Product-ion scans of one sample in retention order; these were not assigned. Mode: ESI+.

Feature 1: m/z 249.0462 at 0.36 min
147.014 : 999 | 189.025 : 955 | 129.004 : 801 | 249.046 : 638 | 143.019 : 597 | 155.019 : 331 | 161.030 : 311 | 173.030 : 271 | 159.014 : 253 | 177.024 : 142 | 119.019 : 138 | 171.014 : 122 | 101.009 : 109 | 207.035 : 79

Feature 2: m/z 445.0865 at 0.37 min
219.018 : 999 | 279.039 : 959 | 158.997 : 934 | 265.023 : 528 | 170.997 : 499 | 189.007 : 402 | 249.028 : 346 | 177.007 : 315 | 98.976 : 209 | 231.018 : 178 | 309.049 : 175 | 237.028 : 169 | 144.981 : 164 | 205.002 : 93

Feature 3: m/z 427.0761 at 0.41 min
261.028 : 999 | 279.039 : 444 | 321.050 : 354 | 201.007 : 329 | 219.018 : 291 | 170.997 : 265 | 243.018 : 236 | 158.997 : 186 | 189.007 : 183 | 291.039 : 160 | 265.023 : 147 | 427.076 : 146 | 98.976 : 143 | 237.028 : 138

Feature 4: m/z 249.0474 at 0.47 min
147.014 : 999 | 189.025 : 866 | 129.004 : 792 | 249.047 : 776 | 143.019 : 540 | 155.019 : 373 | 173.030 : 337 | 161.029 : 318 | 159.014 : 289 | 207.036 : 149 | 119.019 : 149 | 177.025 : 148 | 84.960 : 129 | 101.009 : 127

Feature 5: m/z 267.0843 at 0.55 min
267.084 : 999 | 220.906 : 112 | 248.901 : 87 | 104.993 : 69 | 174.900 : 69 | 161.013 : 68 | 84.961 : 67 | 158.997 : 53 | 148.899 : 52 | 115.885 : 47

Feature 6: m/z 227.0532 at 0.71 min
90.977 : 999 | 227.053 : 872 | 167.071 : 414 | 177.055 : 138 | 158.964 : 82 | 149.060 : 68 | 209.081 : 32 | 121.065 : 27 | 137.060 : 25 | 131.050 : 20

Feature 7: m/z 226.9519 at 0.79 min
90.977 : 999 | 167.071 : 228 | 158.964 : 100 | 177.055 : 71 | 149.060 : 35 | 203.939 : 21 | 226.955 : 20

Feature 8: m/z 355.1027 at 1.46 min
355.100 : 999 | 192.040 : 150 | 193.048 : 118 | 324.083 : 32 | 185.042 : 28 | 309.351 : 28 | 258.894 : 20 | 309.382 : 17 | 325.089 : 16 | 309.305 : 15 | 177.017 : 13 | 126.013 : 11

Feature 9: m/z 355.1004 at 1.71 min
355.100 : 999 | 192.040 : 189 | 193.047 : 122 | 185.042 : 52 | 324.081 : 48 | 325.089 : 22 | 309.335 : 19 | 309.293 : 13 | 258.896 : 12 | 177.015 : 12 | 228.766 : 11 | 170.039 : 10 | 147.173 : 9

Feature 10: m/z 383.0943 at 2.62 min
383.093 : 999 | 221.042 : 158 | 185.042 : 157 | 309.339 : 52 | 309.298 : 42 | 243.795 : 27 | 228.930 : 25 | 344.803 : 25 | 190.995 : 22 | 187.049 : 22 | 87.899 : 22 | 267.039 : 22

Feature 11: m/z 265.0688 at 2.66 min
265.069 : 999 | 128.954 : 182 | 98.950 : 66 | 132.090 : 60 | 135.856 : 56 | 135.159 : 55

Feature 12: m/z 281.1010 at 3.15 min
281.100 : 999 | 206.055 : 165 | 192.078 : 32 | 165.055 : 25 | 263.092 : 25 | 113.061 : 16 | 82.946 : 15

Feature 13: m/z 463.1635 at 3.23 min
463.158 : 999 | 205.047 : 537 | 395.132 : 482 | 266.076 : 107 | 232.071 : 47 | 233.079 : 38 | 185.043 : 13 | 364.110 : 12

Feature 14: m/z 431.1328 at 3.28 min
431.132 : 999 | 90.977 : 567 | 158.964 : 400 | 226.952 : 393 | 401.121 : 109 | 235.059 : 31 | 227.026 : 30 | 77.959 : 28 | 252.968 : 26

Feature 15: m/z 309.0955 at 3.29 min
147.044 : 999 | 309.095 : 336 | 85.029 : 61 | 119.050 : 49 | 127.039 : 31

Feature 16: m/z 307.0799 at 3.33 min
307.079 : 999 | 185.042 : 421 | 101.044 : 41

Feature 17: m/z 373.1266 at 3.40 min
373.126 : 999 | 90.977 : 205 | 309.300 : 139 | 343.075 : 64 | 159.801 : 55

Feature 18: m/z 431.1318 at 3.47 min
431.131 : 999 | 175.037 : 679 | 90.977 : 467 | 158.964 : 328 | 226.952 : 324 | 401.122 : 197 | 269.186 : 43 | 309.327 : 34 | 187.038 : 32 | 226.973 : 30 | 309.291 : 30 | 363.105 : 28 | 236.066 : 26 | 177.055 : 26

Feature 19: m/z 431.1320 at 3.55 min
431.132 : 999 | 175.037 : 657 | 401.121 : 220 | 90.977 : 154 | 158.964 : 114 | 226.951 : 104 | 201.053 : 41 | 187.037 : 35 | 236.066 : 34 | 218.056 : 23 | 269.186 : 17 | 309.342 : 17

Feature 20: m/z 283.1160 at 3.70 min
283.115 : 999 | 265.142 : 174 | 121.029 : 39 | 93.991 : 12 | 89.881 : 11 | 182.051 : 11 | 87.874 : 11 | 133.166 : 11

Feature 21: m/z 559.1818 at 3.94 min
559.179 : 999 | 202.060 : 214 | 397.126 : 121 | 380.124 : 69 | 351.107 : 51 | 513.060 : 39 | 175.037 : 29 | 365.119 : 25 | 219.064 : 21 | 362.115 : 21 | 185.794 : 19 | 213.914 : 19 | 88.934 : 19 | 369.717 : 18

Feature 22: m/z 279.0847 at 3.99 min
279.087 : 999 | 219.058 : 75 | 149.024 : 59 | 80.949 : 56 | 180.140 : 35 | 227.078 : 34

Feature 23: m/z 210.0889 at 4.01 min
167.071 : 999 | 182.094 : 423 | 154.063 : 179 | 149.060 : 87 | 210.089 : 61 | 181.086 : 59 | 121.065 : 47 | 107.050 : 28 | 179.071 : 26 | 178.058 : 23 | 151.076 : 23 | 139.076 : 22 | 150.063 : 21

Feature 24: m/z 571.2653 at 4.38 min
249.112 : 999 | 250.116 : 952 | 205.048 : 48 | 234.121 : 46 | 187.075 : 42 | 251.128 : 38 | 252.131 : 36 | 268.127 : 29 | 233.118 : 29 | 188.080 : 29 | 219.101 : 27 | 220.105 : 27 | 159.080 : 23 | 366.880 : 22

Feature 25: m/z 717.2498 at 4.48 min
205.047 : 999 | 717.247 : 950 | 325.105 : 311 | 415.136 : 223 | 175.038 : 193 | 279.085 : 116 | 294.088 : 91 | 502.110 : 57 | 312.342 : 50 | 492.161 : 48 | 289.011 : 48 | 212.977 : 43

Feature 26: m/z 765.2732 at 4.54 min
765.273 : 999 | 175.037 : 871 | 205.048 : 360 | 415.135 : 118 | 429.155 : 72 | 249.073 : 54 | 401.121 : 42 | 189.054 : 37 | 402.128 : 31 | 219.062 : 29 | 726.386 : 29 | 358.685 : 26 | 297.757 : 24 | 121.032 : 23

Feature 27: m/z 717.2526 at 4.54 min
717.252 : 999 | 325.105 : 791 | 415.137 : 397 | 175.037 : 292 | 294.087 : 139 | 205.047 : 99 | 245.079 : 21 | 140.069 : 21 | 146.033 : 17 | 406.076 : 17 | 518.860 : 16

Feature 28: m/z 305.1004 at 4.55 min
305.100 : 999 | 153.018 : 861 | 259.061 : 661 | 149.024 : 522 | 231.066 : 515 | 123.044 : 403 | 195.029 : 171 | 287.055 : 165 | 167.034 : 163 | 90.977 : 110 | 232.071 : 93 | 230.056 : 79 | 161.023 : 68 | 213.055 : 62

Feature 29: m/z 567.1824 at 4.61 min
151.039 : 999 | 567.184 : 945 | 175.037 : 263 | 537.176 : 39 | 311.089 : 23

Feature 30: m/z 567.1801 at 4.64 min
567.183 : 999 | 151.039 : 959 | 175.037 : 224 | 219.062 : 92 | 537.173 : 42 | 226.952 : 25 | 352.128 : 23 | 345.142 : 21

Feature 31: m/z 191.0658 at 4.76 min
136.028 : 999 | 191.066 : 891 | 145.034 : 510 | 127.023 : 373 | 106.018 : 55 | 105.963 : 46 | 163.075 : 45 | 120.015 : 38 | 133.101 : 38 | 129.020 : 36 | 118.018 : 32 | 131.049 : 27 | 159.044 : 25 | 167.977 : 24

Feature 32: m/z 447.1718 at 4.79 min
447.168 : 999 | 179.032 : 381 | 401.128 : 355 | 107.050 : 147 | 185.042 : 47 | 237.044 : 44 | 193.017 : 37 | 211.028 : 30 | 339.091 : 23 | 283.116 : 18 | 386.105 : 16 | 255.055 : 14 | 221.049 : 14 | 368.096 : 14

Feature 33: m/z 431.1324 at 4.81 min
431.132 : 999 | 90.977 : 214 | 226.952 : 170 | 158.964 : 170 | 147.006 : 49 | 204.040 : 37 | 203.069 : 20 | 219.063 : 20 | 163.040 : 18 | 160.026 : 17 | 196.996 : 15

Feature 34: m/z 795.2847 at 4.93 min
205.048 : 999 | 795.283 : 810 | 219.063 : 376 | 415.137 : 146 | 429.152 : 128 | 218.056 : 61 | 741.620 : 52 | 232.071 : 51 | 175.037 : 49 | 249.075 : 48 | 712.168 : 47 | 177.900 : 46 | 147.092 : 38 | 107.998 : 36

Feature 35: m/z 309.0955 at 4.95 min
147.044 : 999 | 245.070 : 273 | 263.081 : 144 | 227.059 : 77 | 119.050 : 61 | 291.086 : 44 | 81.034 : 34 | 165.055 : 27 | 201.080 : 25 | 109.029 : 20

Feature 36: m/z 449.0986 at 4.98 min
287.092 : 999 | 287.055 : 503 | 167.034 : 293 | 147.044 : 211 | 85.029 : 39 | 185.045 : 27

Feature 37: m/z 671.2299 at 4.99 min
205.047 : 999 | 671.232 : 693 | 641.215 : 104 | 429.153 : 77 | 415.135 : 61 | 474.149 : 32 | 232.072 : 30 | 218.056 : 27 | 457.840 : 27 | 238.113 : 24 | 161.924 : 21

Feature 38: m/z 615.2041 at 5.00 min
615.205 : 999 | 415.136 : 366 | 429.152 : 338 | 203.069 : 151 | 192.040 : 137 | 218.055 : 121 | 205.048 : 89 | 219.064 : 87 | 232.071 : 68 | 249.074 : 49 | 250.083 : 37 | 345.999 : 36 | 195.831 : 35 | 233.078 : 34

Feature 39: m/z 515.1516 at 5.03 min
447.163 : 999 | 515.153 : 432 | 311.083 : 112 | 283.115 : 77 | 379.073 : 34 | 177.055 : 32 | 178.058 : 32

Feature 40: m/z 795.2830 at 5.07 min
205.048 : 999 | 795.284 : 679 | 219.063 : 261 | 429.153 : 135 | 415.139 : 109 | 218.055 : 55 | 104.139 : 35 | 137.060 : 34 | 179.913 : 33

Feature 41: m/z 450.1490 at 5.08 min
288.095 : 999 | 287.092 : 370 | 167.034 : 231 | 147.044 : 144 | 168.038 : 134 | 148.048 : 107 | 85.029 : 42 | 287.058 : 20

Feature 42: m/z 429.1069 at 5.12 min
232.071 : 999 | 267.063 : 101 | 185.042 : 100 | 105.034 : 89 | 217.046 : 48 | 266.055 : 42 | 245.079 : 24 | 233.079 : 22

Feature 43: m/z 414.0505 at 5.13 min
363.039 : 999 | 345.029 : 689 | 327.018 : 532 | 381.050 : 300 | 309.008 : 133 | 335.045 : 122 | 317.033 : 116 | 319.049 : 103 | 391.034 : 91 | 299.024 : 71 | 373.023 : 47 | 301.038 : 46 | 353.054 : 31 | 291.000 : 23

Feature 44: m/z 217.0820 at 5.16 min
217.082 : 999 | 187.075 : 150 | 189.091 : 117 | 182.023 : 99 | 173.018 : 80 | 199.076 : 58 | 80.948 : 50 | 174.068 : 43 | 160.052 : 42 | 157.065 : 31 | 129.070 : 30 | 165.029 : 27 | 200.133 : 21 | 156.058 : 21

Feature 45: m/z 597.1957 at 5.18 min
597.195 : 999 | 219.062 : 160 | 175.037 : 151 | 567.185 : 91 | 385.128 : 83 | 399.143 : 78 | 370.104 : 71 | 205.047 : 35 | 94.917 : 25 | 260.112 : 23 | 203.033 : 22 | 278.161 : 22 | 115.032 : 21 | 225.830 : 20

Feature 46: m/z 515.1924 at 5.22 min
515.191 : 999 | 410.134 : 854 | 483.165 : 320 | 137.060 : 144 | 392.125 : 119 | 107.050 : 113 | 395.111 : 100 | 380.126 : 58 | 411.144 : 56 | 377.101 : 55 | 447.167 : 43 | 363.122 : 42 | 163.076 : 41 | 361.105 : 41

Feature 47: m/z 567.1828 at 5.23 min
567.184 : 999 | 340.092 : 241 | 537.174 : 238 | 219.063 : 153 | 203.032 : 99 | 370.103 : 96 | 189.053 : 74 | 309.326 : 47 | 158.965 : 45 | 309.295 : 44 | 371.112 : 42 | 352.092 : 39 | 407.495 : 38 | 105.955 : 38

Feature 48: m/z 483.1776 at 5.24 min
483.181 : 999 | 317.084 : 489 | 410.135 : 235 | 279.053 : 103 | 347.040 : 57 | 217.082 : 43 | 309.318 : 32 | 415.026 : 27 | 374.874 : 24 | 273.075 : 23 | 274.093 : 22 | 222.798 : 22 | 116.962 : 21 | 228.180 : 21

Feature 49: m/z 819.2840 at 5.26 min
819.284 : 999 | 205.048 : 723 | 175.037 : 107 | 409.125 : 100 | 625.224 : 61 | 429.152 : 56 | 415.135 : 55 | 209.139 : 44 | 580.492 : 41 | 91.927 : 39

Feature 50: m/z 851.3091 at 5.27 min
851.311 : 999 | 205.048 : 568 | 471.163 : 354 | 441.154 : 314 | 401.123 : 173 | 175.037 : 129 | 415.137 : 68 | 441.206 : 67 | 429.147 : 62 | 666.509 : 59 | 770.980 : 59

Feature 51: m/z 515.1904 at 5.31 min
515.190 : 999 | 410.134 : 965 | 483.163 : 467 | 137.060 : 264 | 107.050 : 223 | 163.075 : 181 | 392.124 : 120 | 131.050 : 113 | 447.164 : 86 | 411.143 : 83 | 395.111 : 64 | 380.124 : 56 | 153.019 : 48 | 159.081 : 47

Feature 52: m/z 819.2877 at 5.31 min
819.283 : 999 | 205.047 : 700 | 175.037 : 141 | 409.126 : 119 | 399.145 : 81 | 385.126 : 75 | 429.151 : 73 | 626.342 : 51 | 783.510 : 47 | 133.955 : 44 | 261.205 : 44 | 278.973 : 43 | 322.098 : 41 | 88.017 : 40

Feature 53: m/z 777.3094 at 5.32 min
777.309 : 999 | 159.042 : 282 | 175.037 : 171 | 397.162 : 127 | 356.124 : 31 | 730.333 : 26 | 309.334 : 25 | 219.064 : 24 | 384.158 : 24 | 205.049 : 24 | 427.174 : 23 | 560.287 : 19 | 457.516 : 19 | 314.342 : 17

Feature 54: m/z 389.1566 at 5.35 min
167.071 : 999 | 175.076 : 242 | 179.070 : 224 | 191.071 : 82 | 187.076 : 74 | 161.060 : 73 | 326.115 : 61 | 281.117 : 57 | 309.112 : 48 | 205.086 : 45 | 151.075 : 44 | 193.087 : 40 | 129.071 : 39 | 91.055 : 39

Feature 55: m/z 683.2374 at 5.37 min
683.233 : 999 | 665.222 : 632 | 205.048 : 516 | 547.179 : 133 | 635.209 : 117 | 431.135 : 99 | 273.076 : 88 | 256.072 : 84 | 456.141 : 48 | 385.129 : 47 | 670.538 : 43 | 626.017 : 43 | 663.355 : 38 | 393.193 : 37

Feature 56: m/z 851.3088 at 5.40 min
851.311 : 999 | 205.047 : 560 | 175.037 : 422 | 471.161 : 258 | 441.151 : 194 | 401.124 : 113 | 429.155 : 83 | 309.327 : 76 | 309.297 : 72 | 745.982 : 70 | 300.357 : 63 | 313.016 : 60 | 301.064 : 55 | 156.968 : 55

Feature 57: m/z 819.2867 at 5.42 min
819.285 : 999 | 205.048 : 531 | 175.037 : 150 | 409.124 : 141 | 399.140 : 64 | 595.213 : 57 | 698.731 : 56 | 571.984 : 54 | 576.346 : 52 | 217.808 : 50 | 304.181 : 44 | 78.111 : 38

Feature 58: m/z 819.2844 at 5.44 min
819.285 : 999 | 205.047 : 638 | 175.037 : 232 | 409.127 : 128 | 399.141 : 89 | 801.268 : 87 | 385.128 : 82 | 309.332 : 76 | 309.301 : 72 | 439.135 : 72 | 595.211 : 62 | 415.135 : 54 | 433.473 : 50 | 179.910 : 50

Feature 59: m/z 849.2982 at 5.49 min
849.298 : 999 | 205.047 : 846 | 439.138 : 538 | 415.139 : 217 | 175.038 : 136 | 429.153 : 116 | 296.275 : 75 | 320.167 : 68 | 218.055 : 67 | 760.757 : 63 | 164.095 : 62

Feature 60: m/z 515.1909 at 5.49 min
515.190 : 999 | 153.018 : 219 | 440.146 : 174 | 137.060 : 31 | 107.050 : 24 | 425.124 : 21 | 270.254 : 16 | 95.971 : 13

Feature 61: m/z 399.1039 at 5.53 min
399.104 : 999 | 204.040 : 437 | 201.052 : 183 | 218.055 : 166 | 187.037 : 110 | 262.923 : 76 | 176.045 : 59 | 219.063 : 59 | 194.935 : 59 | 371.111 : 55 | 217.047 : 39 | 146.034 : 30 | 311.081 : 29 | 177.053 : 20

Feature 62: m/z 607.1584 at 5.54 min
445.111 : 999 | 607.160 : 754 | 413.084 : 175 | 325.105 : 143 | 232.071 : 139 | 305.099 : 72 | 173.021 : 62 | 151.039 : 51 | 429.116 : 28

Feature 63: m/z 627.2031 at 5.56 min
205.047 : 999 | 627.205 : 909 | 355.046 : 238 | 415.138 : 73 | 218.054 : 54 | 429.151 : 45 | 170.968 : 42 | 418.743 : 40 | 307.147 : 40 | 349.669 : 40

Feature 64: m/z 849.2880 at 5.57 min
849.296 : 999 | 205.047 : 822 | 439.136 : 350 | 429.153 : 171 | 175.037 : 166 | 415.136 : 144 | 471.161 : 140 | 441.152 : 83 | 232.073 : 66 | 757.770 : 62 | 185.200 : 59 | 127.007 : 54

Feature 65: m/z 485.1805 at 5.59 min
485.180 : 999 | 410.134 : 321 | 355.044 : 105 | 395.110 : 64 | 361.088 : 56 | 309.352 : 49 | 309.322 : 47 | 417.015 : 36 | 342.204 : 34 | 389.041 : 31 | 173.936 : 30 | 217.850 : 29 | 104.972 : 27

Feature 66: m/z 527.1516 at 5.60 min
527.152 : 999 | 302.076 : 695 | 217.048 : 124 | 231.063 : 109 | 309.347 : 41 | 359.044 : 37 | 271.010 : 37 | 475.024 : 34 | 220.823 : 32 | 502.031 : 32 | 370.414 : 32

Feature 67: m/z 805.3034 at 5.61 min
805.305 : 999 | 175.037 : 491 | 205.047 : 470 | 425.159 : 51 | 372.456 : 28 | 80.965 : 27 | 256.218 : 27

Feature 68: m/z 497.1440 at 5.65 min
497.142 : 999 | 302.076 : 638 | 137.060 : 440 | 177.055 : 251 | 311.091 : 188 | 433.164 : 179 | 277.086 : 86 | 201.053 : 80 | 401.139 : 65 | 283.098 : 59 | 151.040 : 54 | 161.061 : 53 | 218.055 : 51 | 315.089 : 51

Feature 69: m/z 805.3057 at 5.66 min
805.305 : 999 | 175.037 : 574 | 205.047 : 463 | 425.156 : 92 | 395.150 : 54 | 608.224 : 38 | 385.131 : 31 | 487.580 : 25 | 382.927 : 20 | 771.423 : 20 | 508.616 : 19 | 210.890 : 18

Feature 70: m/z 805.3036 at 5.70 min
805.304 : 999 | 175.037 : 776 | 205.047 : 239 | 425.158 : 133 | 159.041 : 40 | 441.040 : 33 | 332.695 : 31 | 321.677 : 31 | 447.708 : 29 | 187.043 : 29 | 320.074 : 27 | 106.913 : 26 | 261.779 : 26 | 344.421 : 24

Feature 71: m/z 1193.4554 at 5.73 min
609.231 : 999 | 607.215 : 503 | 412.150 : 169 | 410.134 : 100 | 608.217 : 72 | 982.791 : 43 | 380.124 : 37 | 91.926 : 36 | 938.840 : 34 | 382.140 : 34 | 203.066 : 31 | 364.125 : 30 | 402.291 : 30 | 178.079 : 29

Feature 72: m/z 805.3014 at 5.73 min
805.305 : 999 | 175.037 : 333 | 205.047 : 180 | 399.141 : 87 | 412.146 : 44 | 385.126 : 43 | 158.802 : 35 | 306.098 : 35 | 373.420 : 33 | 240.794 : 32 | 337.288 : 32

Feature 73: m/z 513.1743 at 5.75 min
513.174 : 999 | 408.119 : 699 | 481.148 : 278 | 393.094 : 104 | 378.106 : 47 | 440.144 : 43 | 390.110 : 35 | 409.127 : 27 | 367.043 : 24 | 178.810 : 21 | 135.027 : 20 | 142.075 : 18

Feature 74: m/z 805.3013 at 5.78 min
805.303 : 999 | 175.037 : 506 | 205.048 : 155 | 425.157 : 103 | 159.042 : 69 | 385.125 : 63 | 309.328 : 61 | 309.297 : 49 | 620.866 : 48 | 186.974 : 44 | 383.228 : 41 | 346.914 : 41 | 171.089 : 40

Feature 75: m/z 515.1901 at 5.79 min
410.134 : 999 | 515.189 : 940 | 483.163 : 290 | 395.110 : 48 | 189.054 : 37 | 293.707 : 32 | 153.010 : 29 | 247.998 : 29

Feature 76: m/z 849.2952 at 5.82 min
849.296 : 999 | 831.283 : 618 | 175.037 : 596 | 205.048 : 317 | 801.275 : 213 | 469.147 : 160 | 439.135 : 151 | 256.071 : 114 | 635.212 : 95 | 453.153 : 70 | 421.125 : 69 | 451.136 : 65 | 225.051 : 64 | 255.063 : 53

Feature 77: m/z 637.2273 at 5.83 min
637.227 : 999 | 410.136 : 142 | 189.052 : 109 | 395.110 : 38 | 380.123 : 37 | 392.123 : 35 | 205.047 : 23 | 377.098 : 21 | 309.316 : 18 | 381.131 : 17 | 480.081 : 17

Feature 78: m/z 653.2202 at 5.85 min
653.221 : 999 | 205.047 : 192 | 230.055 : 110 | 456.139 : 96 | 175.037 : 39 | 231.064 : 38 | 635.212 : 36 | 232.072 : 33 | 441.121 : 20 | 429.153 : 20 | 248.066 : 18 | 457.151 : 16 | 455.132 : 15 | 252.062 : 14

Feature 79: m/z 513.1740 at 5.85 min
513.174 : 999 | 408.119 : 754 | 481.148 : 479 | 393.098 : 94 | 390.108 : 47 | 378.108 : 42 | 409.125 : 26 | 375.085 : 25 | 451.136 : 21 | 377.098 : 17 | 419.110 : 16 | 358.805 : 15

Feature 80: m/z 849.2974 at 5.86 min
849.295 : 999 | 175.037 : 809 | 205.048 : 332 | 831.278 : 218 | 469.147 : 116 | 801.266 : 106 | 421.122 : 60 | 167.071 : 59 | 439.137 : 54 | 385.128 : 52 | 415.136 : 51 | 255.063 : 50 | 540.173 : 48 | 451.138 : 47

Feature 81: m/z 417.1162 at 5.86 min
367.082 : 999 | 161.060 : 668 | 192.078 : 517 | 132.057 : 361 | 167.070 : 268 | 160.052 : 238 | 207.029 : 189 | 131.049 : 144 | 191.071 : 138 | 133.065 : 95 | 181.050 : 82 | 177.055 : 81 | 175.075 : 78 | 399.108 : 69

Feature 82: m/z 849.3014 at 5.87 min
849.292 : 999 | 175.037 : 604 | 205.047 : 292 | 831.287 : 149 | 469.147 : 121 | 451.137 : 65 | 439.133 : 56 | 801.272 : 51 | 601.693 : 46 | 415.137 : 41 | 427.137 : 41 | 453.154 : 41 | 741.174 : 39 | 560.155 : 37

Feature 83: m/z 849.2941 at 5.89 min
849.294 : 999 | 175.037 : 793 | 205.047 : 252 | 469.146 : 236 | 831.276 : 138 | 453.152 : 43 | 91.920 : 41 | 611.203 : 39 | 439.136 : 37 | 170.027 : 36 | 262.262 : 34

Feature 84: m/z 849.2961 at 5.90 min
849.296 : 999 | 175.037 : 480 | 469.148 : 449 | 831.292 : 180 | 205.047 : 127 | 801.275 : 75 | 653.221 : 67 | 451.140 : 63 | 439.138 : 45 | 635.216 : 44 | 256.072 : 35 | 842.463 : 27 | 231.064 : 22 | 219.066 : 21

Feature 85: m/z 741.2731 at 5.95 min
741.274 : 999 | 175.037 : 392 | 709.250 : 129 | 453.155 : 118 | 205.049 : 86 | 439.138 : 54 | 440.148 : 42 | 438.133 : 42 | 413.965 : 40 | 635.206 : 34 | 293.101 : 34 | 366.449 : 33 | 247.990 : 31 | 396.836 : 31

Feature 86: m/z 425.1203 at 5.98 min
230.055 : 999 | 425.120 : 789 | 90.977 : 536 | 220.935 : 513 | 288.922 : 317 | 201.052 : 160 | 218.056 : 158 | 187.037 : 104 | 303.769 : 48 | 231.062 : 46 | 134.016 : 41 | 109.101 : 41 | 79.897 : 36

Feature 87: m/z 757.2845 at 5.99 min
757.283 : 999 | 355.116 : 134 | 356.122 : 110 | 323.092 : 92 | 324.097 : 66 | 309.337 : 44 | 727.280 : 36 | 533.693 : 32 | 405.702 : 32 | 672.688 : 30 | 234.748 : 28

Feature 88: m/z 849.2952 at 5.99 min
831.283 : 999 | 849.295 : 949 | 175.037 : 753 | 801.271 : 317 | 205.048 : 219 | 635.213 : 185 | 469.144 : 184 | 256.071 : 169 | 451.137 : 143 | 421.124 : 123 | 401.123 : 102 | 225.053 : 94 | 453.152 : 87 | 255.063 : 65

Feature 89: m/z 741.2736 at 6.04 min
741.274 : 999 | 175.037 : 521 | 709.240 : 162 | 205.047 : 114 | 453.151 : 81 | 439.136 : 74 | 636.217 : 69 | 543.183 : 42 | 438.130 : 40 | 207.240 : 35 | 579.090 : 33 | 105.046 : 32

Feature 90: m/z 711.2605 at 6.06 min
711.262 : 999 | 175.037 : 133 | 513.176 : 110 | 514.181 : 80 | 485.179 : 40 | 499.156 : 37 | 496.172 : 33 | 497.171 : 32 | 515.190 : 31 | 438.533 : 27 | 409.132 : 26 | 249.831 : 25

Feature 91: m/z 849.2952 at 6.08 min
849.297 : 999 | 175.037 : 539 | 469.148 : 443 | 205.048 : 209 | 831.279 : 200 | 653.221 : 93 | 837.311 : 80 | 327.840 : 75 | 775.606 : 67 | 442.205 : 64 | 429.148 : 64 | 810.501 : 59 | 516.906 : 56 | 287.332 : 55

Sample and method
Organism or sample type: Mus musculus
Instrument: Q Exactive
Method: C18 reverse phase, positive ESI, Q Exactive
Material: feces
Extract: methanol-water (4:1)
Health: healthy
Data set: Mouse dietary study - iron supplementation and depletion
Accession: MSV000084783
